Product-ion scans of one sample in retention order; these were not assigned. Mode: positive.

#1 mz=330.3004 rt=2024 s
68.979: 51, 71.005: 42, 80.995: 64, 82.967: 52, 85.054: 32, 91.000: 67, 94.976: 100, 97.021: 67, 108.999: 93, 111.109: 42, 137.036: 49, 147.083: 31, 148.952: 79, 151.026: 39, 163.028: 32, 224.945: 36, 245.200: 52, 263.242: 32.

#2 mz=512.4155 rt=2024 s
85.106: 30, 88.957: 100, 132.972: 63, 177.062: 18, 182.982: 18, 193.066: 17, 213.132: 26, 214.135: 38, 221.002: 21, 240.082: 16, 269.059: 23, 289.142: 25, 327.047: 23, 374.959: 18, 432.308: 24, 448.248: 18, 459.201: 28, 480.447: 21.

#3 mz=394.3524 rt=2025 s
56.942: 24, 71.031: 26, 72.956: 5, 84.997: 23, 86.910: 5, 88.975: 100, 97.044: 4, 107.032: 9, 111.081: 3, 132.947: 53, 151.079: 6, 176.986: 5, 195.008: 18, 306.019: 4, 359.253: 4, 362.165: 6, 376.174: 3, 377.230: 6.

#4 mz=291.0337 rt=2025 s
95.087: 2, 121.095: 2, 145.156: 1, 147.064: 2, 148.922: 2, 159.959: 2, 161.000: 3, 173.180: 1, 187.009: 1, 212.871: 1, 226.870: 1, 231.199: 2, 246.070: 1, 250.969: 4, 259.080: 4, 270.934: 36, 273.097: 2, 288.981: 100.

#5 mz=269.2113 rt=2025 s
69.057: 33, 81.018: 37, 82.949: 31, 84.958: 100, 93.053: 32, 94.971: 37, 97.055: 33, 107.073: 53, 109.128: 35, 121.097: 29, 123.083: 25, 133.023: 75, 135.039: 29, 148.977: 34, 154.986: 54, 204.981: 26, 223.013: 47, 237.033: 38.

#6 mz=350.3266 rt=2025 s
70.947: 29, 83.113: 5, 84.946: 22, 88.936: 100, 101.029: 4, 107.117: 6, 132.996: 21, 151.076: 25, 199.131: 4, 216.011: 4, 275.935: 6, 276.997: 6, 286.101: 6, 290.171: 13, 304.338: 6, 306.193: 5, 318.172: 37, 332.197: 9.

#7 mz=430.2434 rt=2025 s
80.916: 2, 84.071: 2, 99.024: 2, 101.958: 3, 114.993: 4, 123.156: 15, 132.877: 3, 159.006: 10, 176.026: 4, 216.063: 100, 242.089: 5, 271.085: 2, 298.066: 2, 331.255: 2, 349.176: 2, 350.247: 7, 359.079: 2, 398.214: 2.

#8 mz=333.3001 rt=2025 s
68.922: 19, 70.893: 27, 85.027: 23, 89.020: 50, 115.052: 16, 116.046: 100, 128.972: 16, 132.999: 18, 133.915: 14, 150.990: 17, 155.044: 40, 157.001: 20, 165.068: 17, 255.018: 18, 282.996: 14, 286.888: 14, 301.107: 43, 315.163: 35.

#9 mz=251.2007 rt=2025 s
56.924: 38, 81.040: 48, 84.907: 29, 93.025: 44, 94.944: 91, 105.058: 64, 106.934: 38, 109.119: 24, 119.061: 65, 122.950: 28, 133.051: 42, 135.059: 41, 140.950: 60, 149.004: 36, 162.933: 26, 175.175: 26, 191.010: 42, 219.018: 100.

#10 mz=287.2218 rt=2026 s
57.004: 88, 68.885: 100, 81.018: 82, 82.972: 61, 85.077: 52, 94.955: 84, 96.981: 53, 107.043: 59, 109.146: 86, 111.042: 83, 121.024: 73, 135.122: 58, 149.144: 77, 195.032: 52, 223.017: 55, 229.030: 98, 269.142: 54, 270.340: 59.

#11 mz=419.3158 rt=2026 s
57.024: 9, 70.999: 34, 81.084: 5, 84.925: 8, 101.022: 6, 119.050: 11, 129.098: 5, 130.147: 4, 130.894: 5, 144.981: 5, 146.968: 5, 148.932: 100, 165.042: 5, 166.958: 10, 181.105: 5, 201.079: 10, 383.184: 5, 387.146: 11.

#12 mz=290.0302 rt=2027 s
159.983: 2, 171.985: 1, 179.021: 2, 250.005: 3, 270.013: 34, 282.024: 1, 288.087: 100.

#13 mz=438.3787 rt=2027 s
69.023: 4, 71.003: 26, 72.985: 5, 84.914: 18, 89.032: 100, 96.993: 5, 117.028: 9, 132.977: 69, 150.905: 6, 177.191: 12, 195.189: 9, 237.965: 5, 239.152: 16, 269.041: 4, 357.077: 4, 359.099: 4, 406.247: 4, 420.947: 5.

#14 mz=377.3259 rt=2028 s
57.005: 48, 70.043: 35, 70.986: 45, 88.085: 100, 89.015: 80, 133.036: 60, 149.000: 55, 154.908: 33, 168.986: 30, 195.017: 47, 230.232: 36, 239.053: 33, 242.191: 29, 317.016: 34, 319.081: 65, 332.130: 40, 345.224: 97, 359.139: 58.

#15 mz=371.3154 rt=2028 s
56.894: 18, 71.063: 39, 88.996: 18, 101.055: 65, 105.087: 17, 110.973: 92, 123.104: 31, 129.065: 100, 132.923: 21, 139.089: 14, 143.029: 34, 146.937: 44, 194.940: 18, 240.985: 12, 268.131: 77, 308.026: 13, 338.932: 30, 353.159: 19.

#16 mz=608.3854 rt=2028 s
86.978: 15, 88.942: 100, 116.051: 7, 116.920: 8, 127.015: 10, 132.985: 76, 151.980: 7, 175.065: 9, 177.003: 16, 182.037: 12, 183.965: 7, 216.981: 9, 247.228: 15, 290.272: 9, 306.123: 7, 348.760: 8, 377.146: 14, 576.335: 7.

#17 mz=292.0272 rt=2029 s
103.068: 1, 159.936: 2, 179.001: 2, 232.132: 1, 251.981: 3, 260.141: 2, 271.988: 35, 284.073: 1, 290.025: 100.

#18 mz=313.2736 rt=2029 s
68.982: 8, 70.957: 7, 80.975: 12, 83.013: 9, 85.084: 4, 91.006: 100, 95.058: 15, 97.005: 9, 99.058: 4, 109.028: 12, 111.021: 4, 120.946: 4, 123.056: 7, 135.028: 4, 137.030: 4, 147.068: 6, 148.923: 65, 163.089: 4.

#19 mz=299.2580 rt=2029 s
56.893: 78, 66.915: 40, 68.937: 100, 70.961: 42, 80.950: 91, 82.889: 83, 84.951: 50, 95.006: 93, 97.011: 87, 107.115: 45, 109.027: 78, 110.960: 38, 121.054: 36, 123.100: 46, 124.997: 39, 137.105: 50, 147.048: 39, 268.206: 92.

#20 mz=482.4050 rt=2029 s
56.912: 23, 70.971: 23, 85.074: 20, 88.896: 100, 97.042: 11, 132.939: 69, 169.129: 11, 176.972: 18, 183.065: 9, 184.109: 14, 211.219: 9, 227.236: 23, 283.136: 15, 285.258: 20, 306.115: 10, 401.099: 8, 429.291: 13, 447.162: 9.

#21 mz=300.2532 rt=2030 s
54.971: 35, 69.049: 67, 71.007: 100, 81.062: 42, 82.977: 63, 85.051: 84, 94.948: 57, 107.049: 53, 109.101: 43, 111.139: 46, 121.046: 55, 125.028: 38, 135.018: 49, 139.098: 34, 149.017: 40, 162.953: 44, 210.230: 35, 247.253: 42.

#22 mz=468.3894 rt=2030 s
70.917: 26, 85.058: 19, 88.992: 100, 100.026: 17, 102.996: 21, 104.053: 15, 133.073: 77, 142.056: 18, 162.868: 17, 177.112: 30, 239.045: 15, 271.201: 51, 291.216: 15, 341.170: 18, 345.230: 16, 371.242: 19, 415.111: 31, 433.250: 20.

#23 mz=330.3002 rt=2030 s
56.902: 37, 68.962: 56, 70.969: 50, 81.042: 68, 83.018: 72, 90.934: 71, 95.066: 100, 96.976: 64, 109.141: 69, 111.015: 43, 123.026: 54, 133.088: 33, 137.066: 46, 148.995: 64, 224.929: 34, 235.140: 42, 245.142: 60, 263.241: 31.

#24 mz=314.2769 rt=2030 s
56.951: 24, 68.925: 17, 71.010: 26, 80.990: 14, 84.980: 19, 90.988: 100, 92.002: 44, 94.975: 20, 97.116: 24, 109.965: 15, 121.076: 12, 148.959: 74, 149.928: 43, 151.985: 12, 222.093: 21, 251.062: 12, 254.163: 22, 282.123: 19.

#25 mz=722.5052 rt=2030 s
84.944: 16, 88.988: 50, 119.923: 16, 121.105: 28, 133.062: 100, 135.085: 24, 147.049: 27, 163.167: 23, 174.964: 15, 193.106: 15, 195.140: 16, 232.836: 15, 247.146: 77, 291.195: 69, 321.836: 18, 350.119: 15, 356.158: 17, 382.071: 15.

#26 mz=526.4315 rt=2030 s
71.081: 22, 85.058: 25, 89.027: 89, 122.929: 12, 127.000: 15, 132.921: 100, 177.182: 21, 213.093: 15, 214.260: 34, 227.126: 45, 229.058: 13, 283.189: 22, 297.944: 16, 344.204: 13, 382.257: 15, 390.130: 12, 399.311: 20, 491.235: 17.

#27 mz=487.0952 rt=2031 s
135.952: 11, 140.071: 100, 141.949: 12, 156.912: 10, 167.941: 36, 169.028: 25, 196.986: 23, 209.047: 15, 215.115: 60, 242.954: 91, 280.865: 10, 315.830: 12, 333.995: 10, 340.195: 13, 356.277: 10, 381.129: 9, 427.262: 9, 455.204: 16.

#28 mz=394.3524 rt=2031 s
56.892: 27, 69.034: 3, 70.984: 25, 85.081: 21, 88.962: 100, 97.030: 10, 107.049: 7, 111.040: 4, 132.971: 68, 151.012: 10, 177.128: 9, 195.086: 17, 213.123: 3, 330.207: 3, 359.130: 3, 362.184: 8, 376.165: 3, 377.289: 3.

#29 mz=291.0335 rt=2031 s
106.977: 2, 109.032: 2, 119.041: 1, 145.107: 1, 147.086: 2, 160.975: 4, 172.903: 1, 175.039: 1, 179.961: 1, 189.058: 2, 227.053: 1, 231.099: 2, 250.982: 3, 259.024: 4, 271.051: 31, 273.089: 3, 283.013: 2, 288.994: 100.

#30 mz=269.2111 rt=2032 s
56.917: 100, 67.003: 22, 68.905: 27, 81.084: 35, 82.986: 31, 84.874: 63, 93.013: 26, 95.079: 27, 97.104: 24, 107.084: 28, 109.049: 36, 121.095: 29, 132.949: 54, 135.100: 25, 148.937: 39, 155.002: 56, 205.061: 24, 223.005: 41.

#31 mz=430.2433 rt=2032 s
81.069: 3, 96.943: 2, 98.901: 1, 102.034: 3, 115.004: 5, 123.068: 13, 127.011: 2, 158.976: 9, 161.034: 1, 176.066: 2, 216.066: 100, 242.101: 5, 298.142: 2, 349.021: 2, 350.151: 2, 366.432: 1, 398.155: 2, 412.091: 1.

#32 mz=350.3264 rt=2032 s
71.067: 24, 85.060: 19, 88.904: 100, 107.050: 5, 133.009: 16, 151.031: 25, 153.007: 6, 153.970: 6, 193.056: 5, 213.130: 6, 227.023: 5, 262.318: 6, 276.058: 8, 287.024: 6, 290.131: 8, 304.034: 5, 318.204: 36, 332.252: 13.

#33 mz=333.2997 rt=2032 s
56.947: 31, 71.039: 17, 85.120: 22, 88.953: 37, 97.964: 19, 106.074: 22, 116.061: 100, 133.135: 25, 133.999: 30, 148.978: 17, 154.919: 40, 157.077: 15, 187.016: 20, 206.180: 19, 240.873: 17, 250.870: 19, 301.143: 38, 315.115: 29.

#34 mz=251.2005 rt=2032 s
81.030: 54, 82.975: 48, 95.061: 94, 97.020: 53, 105.010: 83, 107.093: 75, 109.077: 61, 120.864: 49, 133.103: 65, 140.944: 72, 146.982: 36, 148.967: 48, 162.968: 30, 189.190: 42, 191.055: 58, 205.062: 44, 219.029: 100, 232.980: 37.

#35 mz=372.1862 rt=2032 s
86.903: 9, 88.996: 8, 102.956: 100, 119.014: 4, 120.989: 5, 129.051: 7, 130.929: 4, 133.019: 11, 146.913: 14, 190.951: 6, 207.026: 4, 235.066: 6, 269.069: 5, 272.949: 7, 283.254: 6, 291.055: 4, 340.140: 6, 354.255: 4.

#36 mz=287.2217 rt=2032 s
56.894: 49, 68.953: 56, 81.065: 49, 82.971: 41, 93.121: 30, 94.986: 57, 97.060: 39, 109.085: 30, 111.039: 51, 121.046: 48, 135.020: 45, 177.177: 40, 198.986: 29, 222.980: 30, 229.016: 100, 241.159: 30, 269.173: 44, 270.132: 36.

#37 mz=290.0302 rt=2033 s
160.013: 2, 172.087: 1, 179.055: 2, 250.038: 3, 270.099: 36, 288.078: 100.

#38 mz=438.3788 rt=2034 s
69.064: 4, 70.964: 23, 84.893: 23, 86.992: 4, 88.915: 100, 117.063: 10, 127.012: 5, 132.979: 83, 150.998: 5, 176.984: 14, 195.058: 7, 227.268: 6, 239.139: 16, 285.119: 4, 297.108: 5, 374.091: 6, 406.185: 8, 421.170: 5.

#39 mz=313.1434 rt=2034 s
56.928: 6, 67.086: 3, 68.916: 6, 70.971: 5, 80.954: 8, 83.057: 7, 85.014: 5, 90.989: 100, 95.024: 11, 97.004: 6, 109.071: 9, 111.051: 4, 120.979: 5, 123.044: 5, 137.157: 3, 141.074: 4, 147.042: 5, 148.962: 61.

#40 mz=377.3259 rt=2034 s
87.976: 98, 88.947: 89, 108.990: 44, 133.088: 46, 148.915: 49, 171.046: 49, 180.063: 42, 191.011: 37, 230.033: 48, 243.060: 42, 285.077: 39, 299.128: 49, 301.120: 40, 313.081: 37, 317.238: 100, 319.153: 77, 345.189: 82, 359.145: 40.

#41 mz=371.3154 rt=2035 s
71.002: 14, 94.954: 20, 101.009: 100, 110.991: 52, 123.118: 28, 128.966: 97, 142.923: 28, 147.083: 71, 155.041: 15, 227.064: 15, 268.242: 41, 279.042: 15, 283.256: 18, 293.073: 22, 300.110: 14, 307.057: 17, 339.119: 35, 353.277: 20.

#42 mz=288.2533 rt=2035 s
56.942: 12, 69.061: 10, 80.942: 14, 82.912: 10, 85.038: 12, 87.988: 43, 95.118: 12, 97.047: 8, 106.016: 100, 109.041: 16, 110.968: 7, 119.037: 10, 147.069: 10, 149.135: 8, 152.946: 8, 227.208: 45, 256.164: 43, 270.131: 24.

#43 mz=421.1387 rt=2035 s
60.029: 37, 102.033: 27, 119.088: 61, 119.982: 28, 171.023: 33, 189.056: 50, 204.958: 100, 207.053: 26, 214.930: 58, 312.241: 23, 341.242: 29, 344.029: 84, 345.142: 22, 361.218: 41, 362.140: 26, 375.098: 46, 389.266: 76, 403.132: 26.

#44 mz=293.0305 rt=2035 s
80.987: 12, 92.994: 5, 94.994: 12, 107.072: 7, 109.096: 7, 121.044: 6, 133.151: 5, 135.051: 5, 148.894: 20, 173.007: 6, 191.154: 4, 219.044: 5, 229.076: 9, 233.166: 8, 261.036: 22, 272.952: 32, 275.060: 14, 290.960: 100.

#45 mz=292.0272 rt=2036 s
159.900: 2, 171.998: 1, 179.038: 1, 232.109: 1, 252.077: 3, 260.112: 3, 271.997: 35, 274.081: 1, 284.025: 1, 289.998: 100.

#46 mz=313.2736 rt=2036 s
56.904: 8, 66.951: 4, 68.975: 10, 70.979: 7, 80.966: 10, 83.051: 10, 85.070: 5, 90.989: 100, 94.931: 12, 97.020: 7, 109.105: 12, 110.934: 4, 121.048: 6, 123.088: 6, 127.009: 4, 137.035: 6, 146.993: 5, 148.898: 66.

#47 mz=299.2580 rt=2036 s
56.900: 53, 68.912: 80, 70.928: 37, 80.957: 94, 82.973: 78, 84.992: 40, 95.094: 100, 97.049: 78, 107.141: 39, 109.084: 96, 111.090: 31, 119.011: 38, 121.066: 37, 122.998: 35, 133.105: 39, 137.066: 40, 146.974: 33, 268.183: 61.

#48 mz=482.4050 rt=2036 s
71.046: 17, 72.908: 7, 85.079: 20, 89.012: 100, 133.112: 78, 135.153: 9, 157.029: 8, 176.858: 21, 183.878: 9, 195.002: 10, 227.147: 34, 232.960: 8, 255.078: 10, 285.130: 14, 318.870: 7, 373.157: 7, 383.220: 8, 450.185: 19.

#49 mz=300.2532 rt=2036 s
68.991: 36, 70.899: 100, 80.978: 36, 83.077: 52, 85.061: 67, 92.936: 23, 95.036: 35, 97.013: 52, 106.937: 30, 109.085: 22, 111.112: 32, 121.049: 34, 123.095: 21, 135.076: 40, 149.064: 39, 152.981: 21, 247.203: 28, 268.013: 39.

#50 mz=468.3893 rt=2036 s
56.926: 19, 83.038: 18, 84.937: 55, 133.004: 100, 177.088: 32, 217.273: 20, 247.157: 21, 255.042: 19, 257.187: 24, 271.152: 64, 319.034: 17, 351.134: 21, 359.134: 20, 368.975: 32, 387.070: 31, 397.160: 22, 404.169: 33, 436.255: 25.

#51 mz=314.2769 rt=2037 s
56.977: 35, 68.964: 15, 70.939: 19, 80.998: 14, 83.040: 16, 84.987: 24, 85.897: 12, 90.887: 100, 91.971: 52, 95.092: 16, 97.039: 14, 109.024: 21, 122.991: 15, 148.881: 53, 150.007: 41, 279.260: 13, 282.148: 17, 296.147: 16.

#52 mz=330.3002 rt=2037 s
68.945: 45, 80.946: 69, 82.942: 88, 85.010: 37, 91.049: 86, 94.983: 100, 96.949: 82, 109.096: 96, 111.059: 55, 123.105: 35, 137.007: 37, 147.096: 45, 148.955: 68, 151.007: 32, 155.076: 45, 225.114: 35, 245.134: 50, 263.235: 33.

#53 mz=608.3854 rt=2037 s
89.103: 100, 96.972: 8, 132.990: 51, 135.045: 7, 149.052: 12, 151.987: 14, 176.959: 10, 211.069: 8, 259.044: 7, 260.135: 6, 285.137: 7, 298.105: 15, 299.176: 9, 363.082: 7, 392.989: 6, 397.125: 8, 421.138: 10, 555.177: 9.

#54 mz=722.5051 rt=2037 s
85.009: 25, 89.083: 100, 121.004: 19, 133.042: 33, 151.992: 20, 167.052: 17, 172.952: 16, 177.098: 55, 190.971: 15, 219.033: 15, 226.967: 20, 247.189: 54, 279.241: 30, 291.244: 95, 307.242: 19, 323.150: 14, 381.735: 21, 465.410: 16.

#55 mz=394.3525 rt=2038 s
70.961: 27, 85.069: 24, 89.007: 100, 97.033: 4, 106.974: 10, 133.089: 56, 151.044: 8, 177.050: 9, 195.079: 18, 295.196: 4, 305.257: 4, 306.203: 4, 313.226: 4, 329.934: 4, 345.106: 4, 362.205: 11, 376.293: 4, 377.252: 6.

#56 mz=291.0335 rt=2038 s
95.068: 2, 107.004: 1, 121.027: 2, 122.961: 2, 133.037: 3, 148.930: 2, 161.035: 5, 172.965: 2, 187.086: 1, 215.119: 2, 227.045: 2, 231.098: 2, 245.170: 2, 250.950: 3, 259.130: 6, 270.915: 36, 273.087: 2, 289.010: 100.

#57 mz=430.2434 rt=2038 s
80.987: 2, 84.052: 2, 98.932: 2, 102.100: 2, 114.953: 4, 122.981: 15, 133.027: 2, 138.990: 1, 158.914: 10, 175.929: 2, 198.939: 1, 216.166: 100, 242.086: 4, 350.282: 3, 359.138: 1, 398.193: 2.

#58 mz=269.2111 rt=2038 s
54.943: 25, 66.899: 36, 81.003: 62, 82.987: 31, 85.040: 100, 93.038: 26, 95.055: 55, 97.040: 29, 107.008: 57, 109.062: 39, 113.003: 30, 121.014: 41, 133.035: 74, 135.087: 48, 149.029: 44, 155.119: 74, 222.938: 63, 236.937: 29.

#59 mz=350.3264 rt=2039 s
56.927: 66, 69.012: 16, 71.003: 65, 82.979: 10, 96.912: 9, 106.966: 10, 132.997: 42, 137.023: 12, 151.019: 61, 181.948: 13, 199.041: 10, 273.152: 10, 286.095: 15, 287.179: 9, 290.152: 14, 315.166: 12, 318.197: 100, 332.221: 19.

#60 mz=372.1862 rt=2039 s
86.955: 7, 89.080: 6, 103.002: 100, 111.113: 5, 121.002: 5, 131.028: 5, 132.987: 10, 146.959: 18, 162.984: 8, 177.021: 3, 191.135: 6, 207.022: 5, 263.076: 3, 273.181: 4, 279.125: 4, 301.311: 4, 308.057: 4, 340.171: 7.

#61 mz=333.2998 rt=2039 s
56.917: 30, 85.010: 25, 89.038: 49, 94.986: 19, 109.021: 16, 116.086: 100, 134.045: 18, 147.936: 17, 149.041: 18, 155.038: 65, 173.080: 18, 180.941: 13, 187.065: 16, 241.025: 13, 254.866: 13, 271.108: 16, 301.133: 45, 305.201: 14.

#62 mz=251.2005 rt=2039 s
66.909: 36, 68.895: 24, 80.981: 40, 82.920: 22, 95.039: 100, 104.961: 60, 106.911: 47, 109.026: 24, 119.056: 27, 121.077: 25, 133.094: 28, 140.969: 32, 147.002: 25, 148.924: 57, 190.994: 24, 205.126: 34, 219.128: 92, 233.054: 33.

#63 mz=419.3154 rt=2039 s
56.981: 9, 70.914: 16, 84.993: 12, 99.092: 3, 111.052: 6, 119.062: 11, 129.054: 4, 144.984: 4, 148.974: 100, 167.001: 7, 199.127: 3, 201.119: 4, 250.059: 3, 281.024: 4, 299.313: 3, 313.031: 3, 387.197: 6, 401.159: 5.

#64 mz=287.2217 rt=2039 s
69.005: 88, 80.996: 45, 82.972: 74, 85.003: 58, 95.062: 96, 97.041: 87, 106.964: 68, 109.030: 61, 121.080: 74, 135.023: 100, 149.102: 74, 177.170: 43, 191.067: 51, 195.057: 59, 223.105: 48, 228.957: 90, 269.121: 55, 270.210: 84.

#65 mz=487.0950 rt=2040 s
113.000: 24, 139.873: 100, 143.056: 19, 167.961: 43, 168.990: 30, 193.084: 13, 197.088: 16, 197.853: 22, 214.990: 71, 243.065: 88, 244.958: 13, 249.236: 13, 267.109: 14, 322.085: 20, 356.373: 13, 366.029: 21, 380.806: 13, 423.815: 18.

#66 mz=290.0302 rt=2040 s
160.055: 2, 172.025: 1, 179.145: 1, 250.037: 2, 270.031: 38, 287.169: 1, 288.020: 100.

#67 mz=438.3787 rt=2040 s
56.915: 34, 70.932: 30, 85.019: 25, 88.914: 100, 97.133: 6, 116.989: 5, 133.027: 74, 151.007: 4, 177.077: 6, 195.085: 8, 227.166: 5, 239.142: 9, 311.094: 5, 375.146: 4, 385.234: 6, 406.460: 6, 420.266: 5, 421.162: 5.

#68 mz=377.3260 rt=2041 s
84.996: 32, 87.968: 78, 88.947: 100, 97.064: 28, 115.983: 33, 134.975: 35, 138.141: 27, 149.033: 60, 161.074: 29, 163.077: 38, 179.088: 32, 183.024: 27, 209.152: 37, 230.135: 35, 313.033: 62, 317.159: 52, 319.014: 98, 345.177: 58.

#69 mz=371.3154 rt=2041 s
71.049: 23, 101.095: 80, 103.088: 15, 110.963: 88, 122.980: 15, 128.908: 100, 139.058: 22, 143.062: 18, 146.924: 73, 165.123: 16, 191.018: 17, 268.178: 66, 271.872: 14, 285.100: 16, 290.067: 15, 310.820: 15, 325.218: 20, 339.148: 38.

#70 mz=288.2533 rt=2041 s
56.961: 11, 68.902: 11, 69.951: 11, 80.950: 14, 83.051: 9, 85.037: 12, 88.035: 45, 94.966: 12, 97.050: 11, 106.023: 100, 109.079: 14, 111.105: 9, 116.074: 9, 123.167: 10, 227.139: 42, 242.016: 10, 256.119: 68, 270.017: 14.

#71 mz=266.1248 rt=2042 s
68.971: 4, 71.026: 2, 72.924: 2, 94.952: 2, 98.927: 4, 116.986: 4, 135.825: 2, 137.953: 2, 150.002: 100, 192.059: 2, 201.944: 1, 206.085: 6, 217.107: 1, 220.114: 3, 234.114: 11, 248.026: 3, 249.028: 4, 252.106: 5.

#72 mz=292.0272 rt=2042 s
159.944: 2, 171.982: 1, 179.063: 2, 252.020: 3, 260.036: 1, 271.310: 1, 271.970: 31, 284.077: 1, 289.992: 100.

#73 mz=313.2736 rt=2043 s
56.909: 8, 69.011: 7, 70.943: 6, 81.063: 10, 82.956: 9, 91.020: 100, 94.911: 12, 96.977: 9, 107.080: 4, 109.080: 11, 111.093: 5, 121.055: 6, 123.120: 6, 132.997: 4, 135.033: 4, 137.080: 4, 147.010: 4, 148.954: 56.

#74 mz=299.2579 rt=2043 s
66.940: 28, 68.948: 61, 71.048: 40, 80.957: 97, 83.022: 89, 85.079: 38, 95.057: 100, 97.027: 98, 98.877: 27, 109.028: 73, 111.079: 46, 118.945: 43, 123.047: 53, 132.968: 35, 147.005: 52, 155.051: 27, 163.062: 38, 268.309: 66.

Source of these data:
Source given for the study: grassland soil
Acquired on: Orbitrap Fusion
Preparation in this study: Soil extracted with water; analysed by LC-MS on an Orbitrap Fusion.
Study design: Water extract of grassland soil from a prairie biological station was analysed by LC-MS as a tutorial dataset.
Sample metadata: extract: water; method: Orbitrap Fusion; material: soil; setting: prairie grassland
Study: Konza Prairie soil LCMS analysis
